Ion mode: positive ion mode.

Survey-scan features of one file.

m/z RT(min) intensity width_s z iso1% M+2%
787.620 4.04 4.1e3 3 - - -
786.599 4.06 6.3e3 9 - - -
762.595 4.06 3.7e3 3 - - -
923.764 4.06 3.2e3 3 - - -
797.221 4.07 4.9e3 4 - - -
846.950 4.08 1.8e4 3 3 78 -
846.784 4.08 1.1e4 3 3 158 -
810.602 4.08 4.6e3 8 - - -
846.615 4.08 4.1e3 3 - - -
366.139 4.08 3.4e3 15 - - -
853.617 4.08 3.3e3 2 - - -
853.111 4.08 4.4e3 3 3 101 -
886.839 4.10 4.1e3 3 - - -
788.617 4.10 4.6e3 18 - - -
989.512 4.11 5.9e3 3 3 97 -
657.235 4.11 3.5e3 5 - - -
989.681 4.12 6.6e3 2 2 61 -
996.006 4.12 3.2e3 3 - - -
237.002 4.12 4.5e3 3 - - -
296.117 4.13 6.6e3 2 - - -
787.601 4.13 3.8e3 4 - - -
299.111 4.14 5.7e3 3 - - -
783.569 4.14 3.7e3 7 - - -
762.586 4.14 3.3e3 3 - - -
841.226 4.14 3.2e3 3 - - -
990.001 4.15 4.9e3 5 - - -
987.709 4.15 4.5e3 3 - - -
989.069 4.15 4.1e3 3 - - -
990.820 4.16 6.1e3 2 - - -
810.596 4.16 4.5e3 6 - - -
375.235 4.17 4.0e3 2 - - -
272.936 4.19 5.4e3 3 - - -
213.146 4.20 4.6e3 2 - - -
487.156 4.21 4.5e3 2 - - -
787.602 4.21 3.5e3 5 - - -
493.165 4.21 3.4e3 2 - - -
357.137 4.22 4.4e3 3 - - -
115.959 4.22 3.2e3 2 - - -
261.110 4.23 4.4e3 2 - - -
226.182 4.23 4.2e3 2 - - -
279.092 4.24 8.4e3 21 - - -
852.119 4.26 5.5e3 2 - - -
762.593 4.27 3.4e3 4 - - -
929.130 4.27 1.2e4 3 - - -
929.218 4.28 1.0e4 4 - - -
786.578 4.28 5.2e3 3 - - -
292.073 4.28 4.1e3 2 - - -
290.074 4.28 8.3e3 4 - - -
202.217 4.29 7.2e3 2 - - -
786.344 4.29 6.9e3 4 - - -
231.907 4.29 5.9e3 4 - - -
236.999 4.29 5.0e3 16 - - -
851.955 4.31 5.6e3 3 - - -
219.899 4.32 3.1e3 6 - - -
231.910 4.34 5.9e3 2 - - -
262.236 4.35 1.2e4 3 - - -
126.996 4.35 3.6e3 2 - - -
199.184 4.35 1.0e4 3 - - -
273.061 4.35 4.7e3 2 - - -
271.063 4.36 1.6e4 3 - - -
929.305 4.37 4.0e3 2 - - -
761.586 4.37 4.2e3 28 - - -
126.990 4.37 4.0e3 3 - - -
177.953 4.38 4.7e3 14 - - -
257.979 4.38 3.4e3 4 - - -
412.286 4.38 3.5e3 2 - - -
219.899 4.39 3.3e3 4 - - -
231.907 4.39 6.3e3 5 - - -
163.074 4.39 3.7e3 3 - - -
245.138 4.40 3.2e3 2 - - -
246.151 4.41 5.9e3 4 - - -
216.098 4.41 4.5e3 3 - - -
229.139 4.41 3.4e3 24 - - -
282.903 4.41 3.4e3 5 - - -
177.949 4.42 4.1e3 3 - - -
782.575 4.42 3.6e3 6 - - -
272.933 4.43 7.6e3 25 - - -
210.184 4.43 4.3e3 3 - - -
851.871 4.44 3.6e3 2 - - -
257.975 4.45 3.2e3 5 - - -
272.936 4.46 6.9e3 6 - - -
627.533 4.46 3.4e3 21 - - -
103.954 4.50 3.4e3 5 - - -
255.010 4.50 3.3e3 10 - - -
188.918 4.51 1.4e4 1 - - -
318.877 4.51 1.1e4 2 - - -
101.950 4.51 9.8e3 77 - - -
280.099 4.51 9.2e3 2 - - -
231.907 4.51 7.9e3 9 - - -
316.050 4.51 7.8e3 2 - - -
273.955 4.51 4.5e3 9 - - -
229.143 4.51 4.4e3 7 - - -
176.554 4.52 3.9e3 21 - - -
657.235 4.52 3.4e3 9 - - -
257.975 4.52 3.4e3 4 - - -
353.146 4.53 3.3e3 3 - - -
627.530 4.54 3.5e3 4 - - -
181.121 4.54 3.8e3 3 - - -
273.951 4.54 3.3e3 4 - - -
557.219 4.56 1.0e4 2 - - -
272.933 4.57 7.5e3 3 - - -
126.990 4.57 4.8e3 16 - - -
219.899 4.58 3.4e3 4 - - -
287.173 4.60 6.4e3 3 - - -
104.008 4.60 3.1e3 4 - - -
316.247 4.62 6.4e3 2 - - -
261.110 4.62 3.9e3 8 - - -
367.137 4.63 6.0e3 3 - - -
627.537 4.63 3.9e3 7 1 60 -
218.974 4.63 3.2e3 9 - - -
272.933 4.64 7.7e3 3 - - -
250.177 4.65 9.6e3 7 - - -
603.535 4.65 3.4e3 14 - - -
229.139 4.66 3.4e3 3 - - -
627.534 4.66 3.3e3 20 - - -
301.072 4.67 4.4e3 3 - - -
279.092 4.67 1.1e4 30 - - -
301.075 4.68 4.7e3 29 - - -
177.952 4.68 4.8e3 24 - - -
282.903 4.69 3.3e3 3 - - -
271.188 4.70 1.0e4 3 - - -
126.994 4.70 4.6e3 4 - - -
219.896 4.71 3.5e3 6 - - -
247.176 4.71 4.4e3 3 - - -
144.981 4.71 3.6e3 32 - - -
273.955 4.71 3.4e3 3 - - -
208.943 4.72 6.5e3 164 - - -
782.567 4.72 3.1e3 8 - - -
223.063 4.73 4.2e3 3 - - -
292.150 4.73 2.0e4 3 1 17 -
583.256 4.74 3.2e3 2 - - -
156.041 4.75 1.0e4 327 - - -
165.046 4.75 7.4e3 209 2 15 -
236.999 4.76 5.9e3 26 - - -
176.554 4.76 4.1e3 25 - - -
261.110 4.76 3.1e3 3 - - -
301.076 4.77 3.3e3 4 - - -
206.189 4.78 3.8e3 2 - - -
255.010 4.78 3.9e3 6 - - -
279.096 4.80 8.1e3 3 - - -
272.933 4.81 8.7e3 21 - - -
279.092 4.81 7.7e3 5 - - -
282.903 4.82 3.6e3 8 - - -
257.975 4.82 3.5e3 11 - - -
236.999 4.83 5.9e3 10 - - -
353.158 4.83 9.6e3 3 - - -
126.991 4.83 4.9e3 13 - - -
218.151 4.85 5.6e3 22 - - -
219.899 4.86 3.7e3 11 - - -
229.139 4.86 3.4e3 9 - - -
82.014 4.86 6.5e3 293 - - -
365.276 4.87 4.2e3 3 - - -
605.549 4.87 3.7e3 30 - - -
257.979 4.87 3.3e3 3 - - -
184.002 4.88 1.3e4 124 - - -
350.136 4.89 3.4e3 3 - - -
414.299 4.91 6.0e3 3 1 27 -
229.142 4.91 3.2e3 4 - - -
123.040 4.92 1.2e4 311 - - -
414.294 4.92 5.4e3 3 - - -
219.896 4.92 3.5e3 6 - - -
237.002 4.92 6.5e3 3 - - -
491.235 4.92 4.3e3 2 - - -
318.299 4.93 3.4e3 2 - - -
177.950 4.93 4.3e3 7 - - -
219.899 4.94 3.6e3 2 - - -
349.094 4.96 3.5e3 5 2 48 -
498.149 4.96 3.3e3 4 1 36 -
616.627 4.97 2.1e4 3 1 11 -
348.080 4.97 1.5e4 4 2 39 -
336.569 4.97 1.1e4 4 2 45 -
616.751 4.97 7.1e3 2 - - -
557.164 4.97 6.9e3 4 1 40 -
344.218 4.97 3.6e3 3 - - -
635.151 4.97 3.5e3 4 2 90 -
340.089 4.97 3.3e3 4 - - -
399.767 4.97 3.2e3 2 - - -
656.168 4.97 6.3e3 4 1 37 -
357.085 4.98 1.4e4 4 2 47 -
672.137 4.98 4.3e3 3 1 42 30
288.291 4.98 6.5e3 3 - - -
385.303 4.98 5.3e3 3 1 23 -
149.023 4.98 3.2e3 2 - - -
245.077 4.99 5.6e3 4 - - -
282.907 4.99 3.6e3 3 - - -
219.896 4.99 3.3e3 2 - - -
188.920 5.01 1.2e4 1 - - -
316.054 5.01 1.1e4 1 - - -
231.908 5.01 9.5e3 46 - - -
77.038 5.01 5.0e3 2 - - -
100.111 5.01 4.2e3 1 - - -
158.961 5.02 1.1e4 119 - - -
272.257 5.02 7.6e3 3 - - -
399.774 5.03 3.5e3 4 - - -
260.238 5.03 3.3e3 3 - - -
272.936 5.03 8.1e3 6 - - -
177.955 5.05 4.2e3 2 - - -
200.237 5.06 1.4e4 3 1 15 -
237.002 5.06 5.6e3 4 - - -
255.945 5.07 1.2e4 53 - - -
786.594 5.07 3.9e3 10 - - -
282.903 5.08 3.5e3 5 - - -
229.142 5.09 3.7e3 2 - - -
257.979 5.09 3.3e3 3 - - -
443.231 5.09 3.9e3 3 - - -
177.953 5.10 4.2e3 2 - - -
491.228 5.11 1.7e4 2 1 24 53
318.105 5.11 8.3e3 3 - - -
215.158 5.11 2.0e4 3 - - -
535.204 5.11 1.0e4 2 1 24 101
320.104 5.11 4.1e3 4 - - -
229.139 5.13 3.7e3 2 - - -
254.249 5.14 5.9e3 3 - - -
272.933 5.14 8.2e3 5 - - -
761.593 5.14 3.3e3 3 - - -
214.251 5.16 8.4e3 3 - - -
350.988 5.16 6.9e3 3 - - -
177.954 5.16 4.7e3 19 - - -
329.006 5.16 3.5e3 3 - - -
348.988 5.17 7.0e3 4 - - -
368.279 5.17 5.3e3 3 - - -
327.009 5.17 4.1e3 4 - - -
251.000 5.17 4.0e3 2 - - -
282.903 5.18 3.9e3 7 - - -
301.074 5.18 3.7e3 28 - - -
327.179 5.19 5.7e3 3 - - -
256.299 5.19 7.4e3 3 1 21 -
399.769 5.19 3.7e3 21 - - -
176.554 5.19 3.4e3 21 - - -
419.241 5.20 3.6e3 3 - - -
228.267 5.21 6.2e3 3 - - -
255.010 5.21 3.4e3 32 - - -
219.899 5.22 3.6e3 19 - - -
344.281 5.23 1.6e4 3 1 20 -
129.979 5.24 4.2e3 127 - - -
627.531 5.24 4.4e3 19 - - -
272.936 5.26 8.4e3 3 - - -
236.999 5.26 5.3e3 29 - - -
257.979 5.27 3.3e3 2 - - -
238.216 5.28 5.6e3 3 - - -
839.463 5.28 3.8e3 3 - - -
839.665 5.28 3.5e3 3 - - -
218.151 5.29 5.7e3 28 - - -
147.035 5.31 4.7e3 220 - - -
229.139 5.31 4.2e3 7 - - -
177.949 5.32 3.7e3 3 - - -
280.263 5.32 9.6e3 3 1 22 -
174.127 5.32 9.3e3 3 1 17 -
627.532 5.32 5.3e3 44 - - -
256.954 5.33 3.8e3 50 - - -
324.234 5.34 7.6e3 3 - - -
168.029 5.34 5.1e3 2 - - -
73.532 5.36 4.8e3 176 - - -
110.009 5.38 1.7e4 140 - - -
239.966 5.39 8.6e3 90 - - -
399.774 5.40 3.7e3 3 2 52 -
453.171 5.41 6.8e3 5 1 28 -
167.551 5.41 3.6e3 4 - - -
272.933 5.42 7.6e3 6 - - -
453.165 5.42 7.1e3 3 1 26 -
415.210 5.43 7.0e3 4 1 27 -
346.198 5.44 1.7e4 3 1 18 -
159.076 5.45 6.1e3 3 - - -
482.320 5.45 4.1e3 3 1 38 -
325.139 5.45 6.0e3 3 - - -
307.127 5.45 5.9e3 3 - - -
199.188 5.45 5.9e3 98 - - -
521.217 5.45 3.6e3 3 - - -
126.991 5.46 5.1e3 51 - - -
282.907 5.47 3.7e3 1 - - -
288.197 5.47 8.5e3 3 - - -
370.294 5.48 1.7e4 3 1 23 -
337.237 5.48 4.7e3 4 - - -
168.025 5.48 4.0e3 60 - - -
395.326 5.48 3.8e3 3 1 26 -
605.549 5.49 4.8e3 38 - - -
293.207 5.50 5.9e3 4 - - -
282.903 5.50 4.2e3 6 - - -
399.773 5.50 4.0e3 7 - - -
177.953 5.50 3.9e3 7 - - -
457.231 5.51 1.5e4 3 - - -
256.954 5.51 3.8e3 9 - - -
217.104 5.51 3.1e3 4 - - -
198.939 5.51 1.5e4 15 - - -
188.919 5.51 1.4e4 1 - - -
316.054 5.51 9.5e3 1 - - -
151.035 5.51 7.8e3 115 - - -
273.955 5.51 4.8e3 11 - - -
192.939 5.51 4.7e3 2 - - -
77.038 5.51 3.5e3 2 - - -
167.013 5.52 1.5e4 157 - - -
167.549 5.52 4.4e3 26 - - -
255.945 5.52 1.4e4 34 - - -
539.209 5.52 1.1e4 3 1 26 -
399.766 5.52 3.9e3 9 - - -
229.139 5.53 4.0e3 10 - - -
258.281 5.53 4.0e3 4 - - -
318.299 5.54 9.7e3 4 1 21 -
531.267 5.54 4.8e3 3 - - -
229.143 5.54 3.8e3 4 - - -
125.085 5.54 3.5e3 15 - - -
272.200 5.54 5.7e3 3 - - -
459.377 5.55 7.4e3 3 1 30 -
256.958 5.55 3.6e3 2 - - -
218.151 5.56 4.9e3 7 - - -
288.200 5.58 9.9e3 3 1 16 -
455.383 5.59 8.8e3 3 1 27 -
175.132 5.62 6.6e3 3 - - -
177.956 5.62 3.7e3 3 - - -
253.633 5.62 8.3e3 3 - - -
490.291 5.62 3.4e3 3 - - -
104.107 5.63 8.5e3 3 - - -
237.002 5.63 4.5e3 2 - - -
225.911 5.63 4.2e3 62 - - -
399.773 5.63 3.7e3 3 - - -
396.310 5.64 1.1e4 3 1 23 -
256.954 5.64 3.6e3 9 - - -
263.201 5.64 1.1e4 2 - - -
350.254 5.66 5.2e3 6 1 30 -
627.537 5.66 3.9e3 3 - - -
272.936 5.68 8.4e3 3 - - -
228.270 5.69 1.0e4 4 - - -
290.945 5.69 3.8e3 46 - - -
241.178 5.70 3.8e3 3 - - -
300.291 5.72 1.1e4 2 1 20 -
239.966 5.72 7.8e3 76 1 21 -
272.933 5.72 8.3e3 13 - - -
322.270 5.72 5.6e3 3 - - -
255.945 5.74 1.1e4 68 - - -
149.060 5.74 7.6e3 3 - - -
256.954 5.74 3.7e3 17 - - -
625.242 5.74 3.2e3 3 1 33 -
416.338 5.75 9.7e3 3 1 28 -
282.903 5.75 4.1e3 14 - - -
452.273 5.77 5.3e3 4 1 27 -
237.002 5.77 4.8e3 9 - - -
399.769 5.77 4.0e3 8 - - -
177.952 5.77 3.7e3 4 - - -
279.096 5.78 8.3e3 5 - - -
242.285 5.78 5.0e3 2 - - -
225.911 5.79 4.0e3 3 - - -
325.197 5.79 3.8e3 3 - - -
370.355 5.80 3.2e3 18 - - -
266.641 5.80 1.4e4 4 1 8 -
578.273 5.80 3.2e3 3 - - -
516.304 5.81 4.5e3 3 1 31 -
399.773 5.81 3.8e3 2 - - -
422.326 5.81 3.5e3 3 - - -
304.299 5.82 1.2e4 3 1 22 -
229.139 5.82 4.1e3 8 - - -
272.936 5.82 7.6e3 11 - - -
790.554 5.83 3.1e3 18 - - -
231.907 5.84 5.8e3 9 - - -
322.297 5.84 5.1e3 3 1 24 -
300.221 5.85 1.3e4 4 1 14 -
277.239 5.85 7.1e3 3 - - -
256.299 5.85 5.4e3 4 1 20 -
511.155 5.86 1.7e4 3 1 21 5
321.265 5.86 1.6e4 3 - - -
527.130 5.86 1.1e4 3 1 27 14
366.321 5.86 3.4e3 3 - - -
125.085 5.86 3.8e3 16 - - -
325.195 5.86 3.7e3 3 - - -
302.305 5.87 1.3e4 3 1 18 -
218.151 5.87 4.2e3 8 - - -
284.295 5.87 4.1e3 3 - - -
415.353 5.88 1.1e4 3 1 23 -
355.207 5.88 3.7e3 4 - - -
370.352 5.88 3.6e3 3 - - -
266.638 5.89 6.5e3 3 2 32 -
478.291 5.89 3.3e3 2 1 37 -
266.641 5.90 6.1e3 3 2 34 -
502.292 5.91 1.7e4 3 1 27 -
279.647 5.91 6.1e3 4 - - -
361.272 5.91 6.0e3 8 1 29 -
520.338 5.91 1.9e4 3 1 26 -
229.142 5.92 3.9e3 4 - - -
544.338 5.92 1.2e4 3 1 32 -
291.196 5.93 9.8e3 3 1 18 -
442.350 5.93 7.4e3 4 - - -
291.645 5.93 4.7e3 3 - - -
545.337 5.93 3.1e3 4 - - -
442.355 5.93 6.9e3 3 - - -
399.772 5.94 4.2e3 6 - - -
370.359 5.94 3.8e3 3 - - -
482.323 5.96 1.8e4 3 1 25 -
272.933 5.96 7.2e3 9 - - -
177.951 5.97 3.4e3 3 - - -
282.903 5.98 3.8e3 16 - - -
303.648 5.98 5.5e3 3 - - -
237.002 5.98 4.4e3 3 - - -
568.337 5.99 1.6e4 3 1 28 -
540.237 5.99 5.7e3 3 - - -
457.396 6.00 9.1e3 2 1 26 -
479.186 6.00 9.0e3 3 1 23 -
497.199 6.00 7.7e3 3 1 24 -
361.271 6.00 4.4e3 4 - - -
473.197 6.00 4.1e3 4 - - -
484.279 6.00 3.6e3 3 - - -
270.625 6.01 7.5e3 3 - - -
